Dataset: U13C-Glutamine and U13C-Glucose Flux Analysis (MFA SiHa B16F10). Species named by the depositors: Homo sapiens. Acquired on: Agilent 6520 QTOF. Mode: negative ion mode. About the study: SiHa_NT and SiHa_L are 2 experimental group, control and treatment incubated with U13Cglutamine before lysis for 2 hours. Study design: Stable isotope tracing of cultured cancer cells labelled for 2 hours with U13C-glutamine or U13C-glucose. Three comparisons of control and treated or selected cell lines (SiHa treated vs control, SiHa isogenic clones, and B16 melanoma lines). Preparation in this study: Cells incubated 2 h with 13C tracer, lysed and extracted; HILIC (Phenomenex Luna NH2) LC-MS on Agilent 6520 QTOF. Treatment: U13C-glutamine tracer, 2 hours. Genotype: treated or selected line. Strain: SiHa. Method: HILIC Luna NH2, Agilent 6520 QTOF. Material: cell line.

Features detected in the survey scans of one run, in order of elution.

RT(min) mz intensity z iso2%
15.89 134.981 1.5e3 - -
15.89 192.023 1.4e3 - -
15.89 447.282 1.0e3 - -
15.91 635.126 1.3e3 - -
15.93 156.957 2.3e3 - -
15.93 120.988 1.4e3 - -
15.94 278.046 2.1e3 - -
15.94 255.241 1.6e3 - -
15.94 73.033 1.3e3 - -
15.94 192.075 1.1e3 - -
15.96 275.030 3.0e3 - -
15.96 839.090 1.6e3 1 -
15.96 283.272 1.2e3 - -
15.96 329.070 1.1e3 - -
15.98 138.949 2.0e3 - -
15.98 139.004 1.6e3 - -
15.98 275.111 1.0e3 - -
15.99 116.015 2.2e3 - -
15.99 98.959 2.0e3 - -
15.99 839.095 1.8e3 1 -
15.99 366.021 1.4e3 - -
15.99 159.017 1.4e3 - -
15.99 283.055 1.2e3 - -
15.99 139.036 1.1e3 - -
15.99 277.037 1.1e3 - -
16.01 344.040 2.6e3 - -
16.01 607.387 1.2e3 - -
16.01 877.051 9.9e2 1 -
16.03 118.023 3.3e3 - -
16.03 667.021 2.2e3 - -
16.03 317.984 1.4e3 - -
16.04 114.934 1.3e3 - -
16.04 672.024 1.1e3 - -
16.04 220.895 1.1e3 - -
16.04 405.167 9.8e2 - -
16.06 703.973 1.5e3 1 -
16.06 628.563 1.3e3 - -
16.06 193.063 1.1e3 - -
16.06 157.130 1.0e3 - -
16.08 564.075 3.1e3 - -
16.08 176.990 2.6e3 - -
16.08 416.277 1.1e3 - -
16.09 687.998 2.5e3 1 16
16.09 270.889 2.0e3 - -
16.09 614.141 1.6e3 - -
16.09 304.057 1.5e3 - -
16.09 785.154 1.0e3 - -
16.11 317.987 2.2e3 - -
16.11 607.377 1.2e3 - -
16.11 337.906 1.2e3 - -
16.13 668.017 1.7e3 - -
16.13 637.051 1.1e3 - -
16.13 208.081 1.0e3 - -
16.14 174.963 3.3e3 - -
16.14 784.150 2.3e3 - -
16.14 384.991 2.1e3 - -
16.14 615.533 1.9e3 2 -
16.14 362.011 1.2e3 - -
16.14 132.037 1.1e3 - -
16.16 210.920 3.2e3 - -
16.16 237.998 2.8e3 - -
16.16 155.955 2.5e3 - -
16.16 315.975 1.7e3 - -
16.16 433.302 1.2e3 - -
16.16 392.954 1.1e3 - -
16.18 313.977 2.0e3 - -
16.18 323.036 1.9e3 - -
16.18 156.955 1.9e3 - -
16.18 111.027 1.9e3 - -
16.18 607.545 1.6e3 - -
16.18 114.931 1.3e3 - -
16.18 192.962 1.1e3 - -
16.18 352.866 9.8e2 - -
16.19 447.068 2.5e3 - -
16.19 667.018 2.4e3 - -
16.19 453.026 1.7e3 - -
16.19 261.044 1.6e3 - -
16.19 610.085 1.3e3 - -
16.19 640.961 1.3e3 - -
16.19 173.082 1.2e3 - -
16.19 669.024 9.9e2 - -
16.21 303.540 2.3e3 - -
16.21 176.933 1.3e3 - -
16.21 741.998 1.3e3 - -
16.21 186.979 1.0e3 - -
16.23 522.045 3.4e3 - -
16.23 316.973 2.1e3 - -
16.23 684.040 1.9e3 - -
16.23 463.042 1.7e3 - -
16.23 243.030 1.7e3 - -
16.23 430.101 1.3e3 - -
16.23 320.988 1.1e3 - -
16.24 624.988 3.3e3 - -
16.24 198.959 2.3e3 - -
16.24 270.885 2.0e3 - -
16.24 710.046 1.9e3 - -
16.24 231.031 1.7e3 - -
16.24 535.040 1.4e3 - -
16.24 283.269 1.3e3 - -
16.24 393.512 1.3e3 - -
